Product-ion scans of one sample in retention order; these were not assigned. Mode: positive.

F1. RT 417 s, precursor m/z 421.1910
Mass|Rel. Int.
419.274|58.0
391.307|20.6
331.207|20.6
281.054|100.0
239.148|21.4
201.113|19.1
179.088|19.1
177.089|77.9
141.024|18.3
105.033|58.8

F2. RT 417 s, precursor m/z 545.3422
Mass|Rel. Int.
473.313|28.5
345.261|30.4
329.157|33.2
327.250|100.0
273.205|29.1
255.194|74.7
201.111|70.7
129.054|62.2
111.042|24.7
101.057|26.1

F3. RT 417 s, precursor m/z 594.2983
Mass|Rel. Int.
591.405|12.7
577.301|21.7
455.256|38.2
383.203|19.8
377.194|60.8
255.156|52.2
178.092|22.3
177.089|100.0
129.048|15.6
105.032|66.9

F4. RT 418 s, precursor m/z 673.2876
Mass|Rel. Int.
549.274|14.4
378.193|18.5
377.195|32.2
349.161|42.8
178.091|12.3
177.090|51.6
163.071|13.8
149.058|100.0
129.087|14.1
105.032|50.4

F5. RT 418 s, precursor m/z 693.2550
Mass|Rel. Int.
691.447|24.4
691.307|36.2
690.300|48.0
421.198|26.8
381.103|31.5
184.066|22.1
178.097|23.6
177.091|38.6
149.057|100.0
105.033|63.0

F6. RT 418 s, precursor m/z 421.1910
Mass|Rel. Int.
419.325|10.7
419.199|14.7
281.053|61.5
201.045|9.5
178.086|10.3
177.088|48.4
165.025|9.1
149.029|9.9
106.033|10.7
105.032|100.0

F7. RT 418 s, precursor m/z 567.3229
Mass|Rel. Int.
554.432|33.4
553.429|100.0
467.262|9.1
421.224|9.4
371.221|17.8
323.234|10.1
315.286|9.1
296.985|9.1
265.156|14.3
177.112|13.6

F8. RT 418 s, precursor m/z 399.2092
Mass|Rel. Int.
396.270|2.4
179.095|3.1
178.092|12.5
177.089|100.0
123.042|5.7
106.034|2.1
105.031|22.0

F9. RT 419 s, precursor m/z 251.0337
Mass|Rel. Int.
244.157|61.6
233.171|69.2
233.035|53.8
230.912|61.6
154.064|53.8
153.072|79.5
152.058|100.0
151.056|51.3
133.020|51.3
111.082|59.0

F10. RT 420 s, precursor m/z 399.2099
Mass|Rel. Int.
397.280|14.2
397.159|19.0
396.280|33.2
295.045|13.7
253.199|13.3
192.906|12.3
178.092|28.4
177.089|100.0
123.039|11.8
105.034|37.9

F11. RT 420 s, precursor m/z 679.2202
Mass|Rel. Int.
669.427|3.4
436.146|2.8
367.143|3.5
366.135|21.0
365.133|100.0
339.104|4.0
338.104|10.4
337.103|44.2
211.062|3.0
166.086|2.8

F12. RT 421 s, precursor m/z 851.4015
Mass|Rel. Int.
849.549|64.8
848.633|15.6
807.994|22.5
506.566|15.6
378.197|29.5
377.193|100.0
218.124|13.9
201.114|14.5
177.091|48.6
106.036|16.2

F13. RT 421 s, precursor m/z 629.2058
Mass|Rel. Int.
627.219|100.0
622.934|35.7
524.823|22.1
491.231|25.1
291.131|28.6
261.108|24.6
221.137|22.1
177.088|35.2
133.081|21.1
105.032|49.8

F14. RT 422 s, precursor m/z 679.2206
Mass|Rel. Int.
367.137|5.6
366.135|18.5
365.132|100.0
341.187|4.4
338.105|9.6
337.102|39.2
221.115|3.6
177.090|6.7
141.090|5.6
130.058|3.4

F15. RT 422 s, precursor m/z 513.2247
Mass|Rel. Int.
391.208|9.2
378.199|8.3
377.193|34.4
192.105|12.6
191.105|66.1
178.093|22.8
177.089|100.0
120.051|6.9
119.047|26.8
105.032|33.0

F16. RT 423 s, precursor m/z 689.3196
Mass|Rel. Int.
686.398|49.0
685.364|42.3
546.332|47.1
379.208|36.5
378.195|63.5
313.163|52.9
179.095|36.5
178.093|76.9
177.089|100.0
105.031|91.3

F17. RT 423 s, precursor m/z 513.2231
Mass|Rel. Int.
391.215|11.8
377.192|43.6
321.111|7.0
192.109|12.3
191.104|48.6
178.090|22.8
177.089|100.0
119.046|24.8
106.037|9.5
105.032|32.3

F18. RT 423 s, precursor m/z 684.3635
Mass|Rel. Int.
550.273|23.1
549.269|56.6
378.197|21.2
377.192|100.0
365.136|22.8
345.223|47.9
178.091|33.1
177.089|98.9
155.068|21.7
105.031|51.6

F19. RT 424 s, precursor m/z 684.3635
Mass|Rel. Int.
681.377|21.6
549.264|45.8
545.329|22.9
417.206|26.5
377.195|66.4
367.134|26.5
365.133|71.6
345.225|23.2
177.088|100.0
105.033|48.7

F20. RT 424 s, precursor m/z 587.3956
Mass|Rel. Int.
585.352|42.9
570.376|33.8
569.326|35.1
414.753|42.9
409.350|33.8
378.197|41.6
377.190|100.0
375.207|36.4
133.080|53.3
124.081|33.8

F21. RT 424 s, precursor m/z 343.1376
Mass|Rel. Int.
341.268|4.0
327.069|5.4
325.307|3.9
301.131|3.7
201.025|4.5
197.012|3.7
164.079|5.1
163.073|100.0
106.036|7.0
105.032|31.4

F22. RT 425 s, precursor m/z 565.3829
Mass|Rel. Int.
559.872|19.8
559.374|22.9
557.894|20.6
557.397|59.2
556.897|100.0
546.368|24.4
545.362|21.4
327.253|22.5
183.099|16.4
133.085|16.0

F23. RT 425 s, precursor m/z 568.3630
Mass|Rel. Int.
568.358|100.0
566.415|42.1
565.910|88.2
565.402|89.5
559.867|18.0
559.379|25.9
557.897|21.1
557.399|52.2
556.897|32.0
133.086|29.8

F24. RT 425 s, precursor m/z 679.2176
Mass|Rel. Int.
677.427|3.1
367.143|4.4
366.138|17.0
365.133|100.0
338.105|12.8
337.103|54.5
314.238|2.4
171.117|2.5
171.034|2.6
129.054|2.6

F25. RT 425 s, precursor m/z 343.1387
Mass|Rel. Int.
319.694|4.2
307.265|4.2
267.014|4.0
242.037|4.2
175.016|4.0
164.075|8.1
163.073|100.0
106.036|9.9
105.031|47.9
97.064|4.2

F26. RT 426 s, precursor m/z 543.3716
Mass|Rel. Int.
537.865|26.1
537.362|33.7
535.889|35.1
535.383|54.7
534.882|100.0
527.354|30.1
513.363|21.4
439.242|22.5
337.098|25.7
327.249|25.0

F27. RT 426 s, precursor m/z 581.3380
Mass|Rel. Int.
579.339|82.6
578.366|58.7
473.769|52.2
401.061|52.2
292.170|47.8
268.129|47.8
257.172|76.1
223.070|56.6
211.093|50.0
177.093|100.0

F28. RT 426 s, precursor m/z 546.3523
Mass|Rel. Int.
544.396|58.1
543.898|85.1
543.392|100.0
538.369|21.9
537.361|30.0
535.381|27.7
534.881|32.3
527.354|21.2
327.251|33.9
133.084|23.9

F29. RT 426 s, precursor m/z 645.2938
Mass|Rel. Int.
582.548|83.9
456.108|77.4
350.062|90.4
275.095|87.1
261.211|74.2
245.193|83.9
177.091|77.4
149.096|77.4
111.038|80.7
105.030|100.0

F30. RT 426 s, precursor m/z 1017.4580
Mass|Rel. Int.
1015.492|100.0
1014.479|54.5
800.398|45.5
745.355|47.0
654.719|45.5
642.322|53.0
641.309|40.9
545.238|44.0
521.210|53.0
177.088|51.5

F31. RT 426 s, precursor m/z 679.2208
Mass|Rel. Int.
677.406|4.8
665.340|4.0
377.195|6.3
367.141|5.9
366.137|41.4
365.134|100.0
338.104|14.3
337.103|54.2
177.086|9.6
105.032|5.1

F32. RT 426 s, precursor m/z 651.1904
Mass|Rel. Int.
339.103|10.1
338.103|30.7
337.101|100.0
322.109|4.2
301.908|4.4
227.121|4.2
219.097|4.2
190.130|4.0
177.086|6.3
96.011|4.4

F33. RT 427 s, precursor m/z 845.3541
Mass|Rel. Int.
799.394|63.8
599.265|80.8
598.277|55.3
578.304|51.0
539.325|59.6
402.220|65.9
229.085|51.0
201.113|89.3
177.083|76.6
105.034|100.0

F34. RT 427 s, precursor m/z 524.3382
Mass|Rel. Int.
522.391|18.8
522.221|29.6
521.883|49.4
521.383|37.1
521.212|100.0
515.348|13.0
513.377|8.2
512.867|24.0
133.084|10.0
102.067|8.8

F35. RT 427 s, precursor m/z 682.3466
Mass|Rel. Int.
523.255|12.4
377.195|7.2
367.140|18.4
366.136|36.0
365.133|100.0
343.213|7.1
337.101|46.8
201.112|5.0
177.089|14.1
143.106|5.6

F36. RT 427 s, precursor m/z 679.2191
Mass|Rel. Int.
401.219|7.0
377.189|4.6
367.139|3.8
366.137|21.9
365.133|100.0
338.106|14.6
337.103|67.6
177.091|8.0
121.098|3.5
105.036|4.7

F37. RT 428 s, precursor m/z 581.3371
Mass|Rel. Int.
579.346|37.3
457.270|42.4
440.112|24.6
377.198|34.7
343.266|28.8
279.250|25.4
263.123|23.7
257.173|100.0
177.090|77.1
105.032|48.3

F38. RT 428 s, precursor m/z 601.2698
Mass|Rel. Int.
567.371|50.0
554.688|52.1
403.218|50.0
365.135|75.0
332.177|50.0
261.105|68.8
179.088|47.9
177.091|89.6
111.044|50.0
105.031|100.0

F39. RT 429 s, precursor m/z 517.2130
Mass|Rel. Int.
457.171|57.5
439.163|29.0
385.115|25.9
275.077|29.0
273.168|21.1
257.066|28.2
201.110|37.3
177.089|100.0
111.042|23.5
105.032|37.4

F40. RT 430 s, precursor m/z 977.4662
Mass|Rel. Int.
577.294|60.5
377.196|52.9
255.155|28.7
201.109|38.8
183.097|33.1
177.090|100.0
129.052|35.0
123.047|22.3
111.042|53.5
105.031|39.5

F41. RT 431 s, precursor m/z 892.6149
Mass|Rel. Int.
890.450|44.5
889.451|100.0
875.636|56.3
617.281|29.4
365.126|27.7
285.267|20.2
257.070|20.2
189.114|19.3
133.088|50.4
107.087|20.2

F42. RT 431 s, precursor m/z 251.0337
Mass|Rel. Int.
238.079|23.0
233.037|27.8
197.096|22.2
175.010|18.3
171.081|23.0
168.052|30.1
153.066|58.7
152.061|100.0
139.053|16.7
119.013|22.2

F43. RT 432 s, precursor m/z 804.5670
Mass|Rel. Int.
788.584|27.4
787.575|100.0
591.361|11.4
427.252|12.5
355.241|10.7
309.191|11.4
265.158|11.4
177.110|11.0
163.117|9.3
133.082|25.3

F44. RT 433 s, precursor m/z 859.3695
Mass|Rel. Int.
856.458|28.1
855.452|36.4
800.380|19.0
545.229|39.3
537.261|19.0
484.216|23.6
316.182|28.9
177.088|100.0
115.074|50.0
105.030|25.2

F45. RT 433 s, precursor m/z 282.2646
Mass|Rel. Int.
265.251|100.0
248.241|41.9
247.240|85.2
198.184|33.2
149.131|38.3
135.114|39.3
121.099|42.9
114.090|37.6
111.114|44.6
109.099|31.2

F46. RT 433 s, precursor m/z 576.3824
Mass|Rel. Int.
559.382|69.3
541.372|27.8
487.324|56.8
469.315|25.0
415.230|93.1
359.276|25.7
341.266|100.0
287.182|29.2
215.126|49.0
101.059|22.0

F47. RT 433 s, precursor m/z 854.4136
Mass|Rel. Int.
838.419|37.7
577.292|37.1
378.197|38.4
377.195|44.7
315.180|56.0
255.156|39.6
201.110|54.1
177.089|100.0
115.075|30.2
105.032|42.1

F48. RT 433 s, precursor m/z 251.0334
Mass|Rel. Int.
249.112|41.3
239.227|39.7
233.031|79.4
222.136|46.0
211.137|41.3
155.053|34.9
153.068|54.0
152.062|100.0
132.983|41.3
117.001|39.7

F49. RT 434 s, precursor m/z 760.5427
Mass|Rel. Int.
745.578|13.8
744.556|34.8
743.550|100.0
655.497|11.2
529.315|7.6
381.272|7.1
373.324|10.0
285.277|15.4
265.157|9.4
177.110|7.8

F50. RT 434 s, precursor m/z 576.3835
Mass|Rel. Int.
560.384|14.2
559.383|35.8
488.324|15.9
487.322|49.5
469.315|14.1
415.231|33.9
359.277|14.6
341.266|100.0
255.195|17.0
215.125|24.8

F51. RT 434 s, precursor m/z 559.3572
Mass|Rel. Int.
415.232|46.1
342.267|32.9
341.265|100.0
287.183|24.5
273.168|23.8
255.193|48.0
215.124|54.2
201.109|25.7
129.051|28.2
101.056|23.2

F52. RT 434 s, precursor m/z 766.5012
Mass|Rel. Int.
764.567|25.2
763.583|35.6
762.582|56.3
695.394|19.3
563.342|19.3
378.191|31.9
377.186|45.9
269.042|19.3
252.053|23.0
251.045|100.0

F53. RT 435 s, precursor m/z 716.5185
Mass|Rel. Int.
700.531|27.2
699.522|49.6
577.297|9.8
377.192|42.0
338.107|17.2
337.103|79.0
329.302|10.6
285.278|13.9
177.089|100.0
105.031|21.2

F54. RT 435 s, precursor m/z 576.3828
Mass|Rel. Int.
560.381|37.2
559.380|99.5
542.375|50.1
541.373|100.0
415.229|86.5
341.266|81.4
329.157|39.9
273.167|61.5
215.126|52.3
111.042|55.8

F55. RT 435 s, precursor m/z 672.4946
Mass|Rel. Int.
656.499|39.3
655.497|100.0
593.376|12.5
365.143|15.2
329.302|28.4
285.274|19.1
265.163|16.3
177.109|17.1
163.074|24.1
133.083|30.0

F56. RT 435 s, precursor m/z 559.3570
Mass|Rel. Int.
541.371|42.2
415.232|45.7
401.215|25.2
341.268|100.0
327.248|28.9
273.168|35.8
215.126|30.0
201.109|25.6
129.054|40.7
111.042|19.8

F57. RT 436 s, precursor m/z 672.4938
Mass|Rel. Int.
657.502|15.0
656.500|42.4
655.497|100.0
459.282|13.5
329.302|14.5
309.186|6.6
285.279|14.3
221.137|18.8
177.110|14.5
133.084|20.5

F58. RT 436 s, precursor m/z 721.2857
Mass|Rel. Int.
718.555|61.1
717.554|60.0
717.365|54.4
379.197|43.3
378.193|60.0
365.136|41.1
337.103|83.3
177.089|100.0
111.043|41.1
105.031|87.8

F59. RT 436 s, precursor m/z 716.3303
Mass|Rel. Int.
699.525|19.3
577.293|21.8
523.250|13.7
378.198|32.0
377.194|100.0
338.103|13.3
337.103|55.5
177.090|77.1
111.042|17.1
105.031|50.5

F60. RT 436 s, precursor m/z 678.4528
Mass|Rel. Int.
674.535|5.9
377.187|3.5
366.135|31.6
365.133|100.0
339.113|3.9
338.103|7.9
337.102|65.3
208.094|3.4
194.151|3.4
105.070|3.5

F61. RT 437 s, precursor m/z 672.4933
Mass|Rel. Int.
656.502|38.9
655.605|32.2
655.496|100.0
377.242|31.1
365.137|32.2
329.303|50.0
299.183|41.1
233.071|35.5
149.054|43.3
133.081|43.3

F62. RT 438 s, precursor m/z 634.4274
Mass|Rel. Int.
631.507|100.0
589.435|59.5
457.323|52.4
377.979|64.3
369.161|64.3
261.107|57.1
251.053|54.8
227.123|85.7
106.040|54.8
105.034|59.5

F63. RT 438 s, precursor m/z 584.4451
Mass|Rel. Int.
582.367|59.5
581.364|81.2
569.451|10.6
568.448|33.7
567.446|100.0
371.226|16.5
329.305|12.2
285.275|16.6
177.110|12.5
133.084|16.8

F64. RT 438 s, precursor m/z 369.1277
Mass|Rel. Int.
361.096|53.9
275.077|36.0
257.068|64.1
185.007|18.0
178.998|18.0
178.089|17.1
177.089|92.2
123.043|45.2
106.035|31.8
105.033|100.0

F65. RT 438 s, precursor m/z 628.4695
Mass|Rel. Int.
613.481|21.0
612.474|58.6
611.470|100.0
380.140|28.4
379.139|33.3
329.304|22.8
285.275|20.4
177.110|22.2
133.084|34.0
111.115|16.7

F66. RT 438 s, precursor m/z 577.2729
Mass|Rel. Int.
559.382|33.2
541.372|57.6
415.230|32.2
341.266|67.2
327.249|28.5
273.165|43.8
178.093|27.5
177.089|100.0
111.043|36.5
105.032|34.6

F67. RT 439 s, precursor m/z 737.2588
Mass|Rel. Int.
594.185|62.3
394.072|40.3
224.984|39.0
207.026|46.8
178.097|31.2
177.088|100.0
176.829|42.8
111.040|32.5
105.036|32.5
100.081|29.9

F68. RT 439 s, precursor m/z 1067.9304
Mass|Rel. Int.
720.312|6.0
719.812|8.0
719.311|22.8
718.812|46.1
718.309|55.8
562.206|5.8
561.203|11.8
370.147|13.3
369.145|100.0
177.090|7.9

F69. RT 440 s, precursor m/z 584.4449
Mass|Rel. Int.
582.367|61.6
581.363|100.0
568.444|6.9
567.444|20.1
377.195|3.7
371.230|2.1
329.308|2.5
265.161|2.5
177.113|3.0
177.090|2.3

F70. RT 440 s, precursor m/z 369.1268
Mass|Rel. Int.
361.096|22.1
275.077|27.8
257.066|29.2
239.059|42.0
197.015|13.5
185.012|15.3
177.089|100.0
168.003|13.5
123.044|22.8
105.032|88.2

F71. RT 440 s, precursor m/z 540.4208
Mass|Rel. Int.
525.426|9.4
524.419|29.2
523.418|100.0
369.142|7.5
329.299|7.9
327.199|14.1
285.275|10.4
241.250|7.8
177.110|15.0
133.085|18.4

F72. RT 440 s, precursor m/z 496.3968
Mass|Rel. Int.
480.394|28.4
479.390|100.0
329.303|6.4
286.281|5.2
285.276|12.0
284.177|6.1
283.173|27.5
177.108|9.4
177.088|11.6
133.084|12.2

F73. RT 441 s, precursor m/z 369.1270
Mass|Rel. Int.
367.138|63.9
366.133|37.0
362.099|26.9
361.893|25.2
239.053|26.9
215.020|39.5
203.015|32.8
177.087|100.0
106.029|30.2
105.032|79.9

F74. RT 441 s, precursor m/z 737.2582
Mass|Rel. Int.
735.459|33.6
584.171|19.9
582.793|19.1
378.198|31.3
377.194|29.8
366.139|64.1
365.132|100.0
177.085|42.0
159.080|18.3
105.032|50.4

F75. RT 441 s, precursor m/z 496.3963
Mass|Rel. Int.
481.403|6.6
480.395|29.5
479.392|100.0
285.278|8.2
283.173|25.0
241.247|4.5
195.122|4.8
177.111|6.8
177.089|10.9
133.084|20.1

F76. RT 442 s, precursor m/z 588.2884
Mass|Rel. Int.
572.294|5.5
571.287|10.0
451.253|5.2
449.247|17.5
395.201|5.2
377.196|22.5
359.186|5.5
178.093|11.2
177.089|100.0
105.032|23.4

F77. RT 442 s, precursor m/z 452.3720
Mass|Rel. Int.
436.371|21.3
435.365|100.0
413.183|16.7
329.300|5.7
285.276|5.5
273.029|5.5
240.147|4.6
239.148|31.9
177.109|11.7
133.084|11.4

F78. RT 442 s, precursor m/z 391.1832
Mass|Rel. Int.
376.212|2.7
375.207|7.2
252.048|15.9
251.045|100.0
233.033|2.2
195.122|3.0
175.013|2.8
153.068|3.9
152.060|12.5
133.084|2.8

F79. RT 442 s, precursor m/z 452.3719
Mass|Rel. Int.
437.369|7.2
436.367|24.2
435.366|100.0
413.184|28.7
285.276|10.4
273.026|15.5
241.251|7.9
239.146|26.9
177.110|13.1
133.083|23.3

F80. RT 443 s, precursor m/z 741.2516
Mass|Rel. Int.
738.302|28.9
737.284|19.9
529.255|12.6
401.217|23.1
378.209|16.1
366.137|36.5
365.134|100.0
353.071|15.8
177.090|36.2
105.033|20.8

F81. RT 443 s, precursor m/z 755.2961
Mass|Rel. Int.
753.439|65.6
641.311|3.0
423.197|2.4
369.295|4.8
367.140|3.6
366.137|22.0
365.134|100.0
273.163|2.2
251.045|2.8
163.075|2.6

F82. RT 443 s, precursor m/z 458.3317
Mass|Rel. Int.
455.357|52.4
414.188|100.0
343.016|41.3
333.193|42.9
275.092|42.9
274.032|90.5
273.028|69.9
135.080|42.9
110.037|39.7
105.037|38.1

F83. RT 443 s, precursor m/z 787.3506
Mass|Rel. Int.
784.429|9.8
414.181|21.1
413.184|47.3
399.167|31.4
398.192|17.2
397.188|26.4
377.185|17.4
252.047|25.0
251.045|100.0
177.088|11.8

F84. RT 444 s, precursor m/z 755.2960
Mass|Rel. Int.
753.438|21.2
369.295|10.5
367.143|4.1
366.136|21.7
365.134|100.0
347.311|3.1

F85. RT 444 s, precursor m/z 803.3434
Mass|Rel. Int.
800.391|4.1
431.193|2.5
415.185|3.4
414.188|27.8
413.183|100.0
392.205|3.9
273.026|8.8
253.049|3.1
252.048|8.4
251.045|17.2

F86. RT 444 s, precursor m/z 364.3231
Mass|Rel. Int.
348.315|16.7
347.312|80.8
285.278|10.7
230.973|8.2
194.952|11.0
152.097|18.0
151.094|100.0
133.084|27.4
125.131|7.6
105.031|8.2

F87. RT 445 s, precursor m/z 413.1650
Mass|Rel. Int.
291.036|5.2
274.029|12.5
273.027|100.0
253.049|2.9
252.050|2.4
177.089|3.9

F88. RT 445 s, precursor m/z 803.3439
Mass|Rel. Int.
431.194|2.7
415.188|4.2
414.187|20.9
413.183|100.0
392.206|2.8
273.025|6.2
253.049|2.1
252.048|5.8
251.044|12.5

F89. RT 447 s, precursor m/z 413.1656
Mass|Rel. Int.
291.037|3.0
275.033|2.8
274.030|15.9
273.027|100.0
253.047|2.2
252.047|3.2
177.088|4.1

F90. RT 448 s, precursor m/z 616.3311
Mass|Rel. Int.
600.337|6.6
599.331|11.7
477.297|7.9
459.170|8.6
379.199|7.3
378.195|26.8
377.194|100.0
265.082|9.3
177.089|46.6
105.032|18.0

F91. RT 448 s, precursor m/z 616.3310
Mass|Rel. Int.
599.332|16.5
477.293|6.0
459.176|8.8
379.200|7.6
378.196|15.8
377.194|100.0
265.081|9.1
177.088|35.4
111.042|6.6
105.031|17.9

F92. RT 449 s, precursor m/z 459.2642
Mass|Rel. Int.
457.309|11.1
415.182|11.6
325.983|6.4
320.132|30.9
319.129|100.0
263.067|9.4
201.031|6.4
175.013|17.4
146.124|6.8
145.120|50.8

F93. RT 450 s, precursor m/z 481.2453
Mass|Rel. Int.
462.401|20.3
454.979|22.0
413.186|27.1
341.111|100.0
309.976|22.0
252.118|28.0
251.045|84.8
246.012|21.2
245.020|21.2
185.114|35.6

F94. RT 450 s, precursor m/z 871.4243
Mass|Rel. Int.
617.285|2.3
483.271|4.4
482.270|29.8
481.267|100.0
342.114|6.8
341.110|47.1
251.044|2.4
247.068|2.3
191.006|2.8
185.112|16.0

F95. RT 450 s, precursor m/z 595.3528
Mass|Rel. Int.
428.239|18.2
401.213|21.5
377.193|100.0
328.188|32.7
273.168|31.6
201.109|37.4
177.089|89.3
129.055|15.3
111.043|14.8
105.032|39.0

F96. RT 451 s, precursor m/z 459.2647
Mass|Rel. Int.
457.306|4.4
457.254|5.0
416.186|5.0
320.133|12.4
319.128|100.0
263.066|5.6
201.029|6.0
175.012|15.2
146.123|5.3
145.121|39.2

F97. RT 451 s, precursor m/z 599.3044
Mass|Rel. Int.
596.383|14.1
401.214|6.5
379.197|8.4
378.197|27.9
377.194|100.0
328.185|6.4
201.109|8.0
177.089|42.3
111.042|7.6
105.032|18.0

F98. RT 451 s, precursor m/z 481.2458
Mass|Rel. Int.
447.332|21.6
413.177|28.8
347.030|19.8
341.112|100.0
340.894|23.4
319.133|22.5
309.967|31.5
308.962|19.8
251.041|71.2
180.141|22.5

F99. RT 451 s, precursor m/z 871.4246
Mass|Rel. Int.
483.270|4.5
482.269|26.1
481.267|100.0
342.115|6.5
341.110|28.4
185.113|7.5

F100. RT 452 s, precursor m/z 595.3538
Mass|Rel. Int.
575.406|8.7
378.191|9.1
377.194|100.0
265.077|11.0
201.110|10.0
177.088|46.9
137.034|8.9
123.043|11.2
111.042|10.4
105.033|17.6

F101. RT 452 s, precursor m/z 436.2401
Mass|Rel. Int.
391.191|15.7
296.165|12.6
295.162|28.0
251.044|100.0
177.087|28.3
175.012|9.9
155.008|30.2
136.998|28.0
129.051|12.6
109.003|14.8

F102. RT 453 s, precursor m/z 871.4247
Mass|Rel. Int.
483.268|8.1
482.271|34.3
481.266|100.0
342.111|8.0
341.110|43.8
196.997|5.6
185.114|11.5

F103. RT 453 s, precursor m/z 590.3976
Mass|Rel. Int.
574.398|25.4
573.397|100.0
556.390|28.9
555.387|95.9
430.244|26.1
429.247|52.5
359.277|39.3
341.265|92.6
301.200|34.5
215.125|29.4

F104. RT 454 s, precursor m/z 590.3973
Mass|Rel. Int.
574.399|39.5
573.396|77.3
556.388|29.2
555.386|65.1
430.253|25.5
429.247|73.2
342.268|28.9
341.266|100.0
301.200|33.4
215.126|24.3

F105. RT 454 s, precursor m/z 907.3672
Mass|Rel. Int.
903.456|39.5
786.363|42.8
545.229|39.5
463.225|31.9
345.135|30.3
201.113|31.1
177.087|88.2
163.074|96.6
159.117|26.9
105.031|100.0

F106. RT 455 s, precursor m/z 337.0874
Mass|Rel. Int.
335.176|100.0
301.166|68.8
271.100|59.4
252.112|59.4
247.252|78.1
197.010|65.6
149.054|59.4
139.112|65.6
116.986|59.4
95.083|65.6

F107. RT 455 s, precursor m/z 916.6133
Mass|Rel. Int.
789.987|74.4
677.974|58.5
565.957|45.3
481.268|49.6
385.119|46.1
321.927|41.5
319.934|35.0
309.275|100.0
247.930|24.8
177.088|26.5

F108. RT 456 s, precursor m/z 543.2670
Mass|Rel. Int.
528.368|27.1
527.367|100.0
387.209|37.0
385.117|98.7
200.169|37.6
199.166|18.5
177.090|18.8
145.120|25.0
135.078|33.6
107.047|31.8

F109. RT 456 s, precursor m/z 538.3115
Mass|Rel. Int.
521.306|5.4
399.272|11.1
385.118|10.7
377.191|20.6
200.170|15.1
199.168|100.0
178.093|10.7
177.090|77.5
123.043|8.4
105.032|16.4

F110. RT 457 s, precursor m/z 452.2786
Mass|Rel. Int.
413.181|7.3
313.235|11.3
251.045|2.7
241.178|2.9
201.111|4.4
178.092|13.5
177.089|100.0
129.053|8.4
123.042|3.4
105.032|18.0

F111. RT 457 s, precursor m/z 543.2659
Mass|Rel. Int.
528.372|33.9
527.368|100.0
526.279|13.0
525.270|18.9
386.121|43.9
385.117|74.8
145.121|41.4
141.111|17.0
135.078|23.2
107.049|11.8

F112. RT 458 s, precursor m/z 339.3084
Mass|Rel. Int.
337.103|100.0
263.156|4.3
240.234|4.7
223.200|7.2
167.137|3.5
163.146|3.5
163.073|6.4
149.133|8.6
111.117|5.1
107.077|3.5

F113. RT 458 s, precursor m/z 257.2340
Mass|Rel. Int.
215.199|26.5
201.185|70.8
187.169|29.9
168.142|25.2
159.138|39.5
149.129|25.9
129.089|32.7
125.094|25.2
117.088|43.5
103.072|100.0

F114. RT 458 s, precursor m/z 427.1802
Mass|Rel. Int.
425.186|4.2
295.241|3.2
291.041|3.4
274.030|10.5
273.026|100.0
257.244|4.2
254.054|3.9
251.042|3.7
153.069|3.1
133.104|3.0

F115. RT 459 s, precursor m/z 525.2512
Mass|Rel. Int.
523.349|13.3
522.214|22.9
387.209|10.1
387.116|7.9
386.122|18.1
385.116|100.0
291.076|31.1
145.120|16.8
135.079|54.4
107.048|22.4

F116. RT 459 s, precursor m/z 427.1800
Mass|Rel. Int.
425.419|9.2
313.303|3.7
307.355|5.3
305.267|4.1
291.129|6.2
274.116|13.3
273.113|100.0
252.127|8.1
200.216|3.9
137.141|4.4

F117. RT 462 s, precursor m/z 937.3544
Mass|Rel. Int.
517.667|52.5
492.483|57.5
479.484|55.0
478.486|100.0
377.449|97.5
331.246|57.5
309.384|52.5
273.334|75.0
175.122|60.0
105.097|50.0

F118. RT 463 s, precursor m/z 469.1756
Mass|Rel. Int.
450.673|10.3
429.476|15.1
428.473|21.7
427.468|100.0
379.343|11.4
273.199|25.6
178.202|10.3
177.201|31.1
175.124|17.4
105.099|29.3

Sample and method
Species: Homo sapiens
Acquired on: maXis
Sample: material: skin swab
Title: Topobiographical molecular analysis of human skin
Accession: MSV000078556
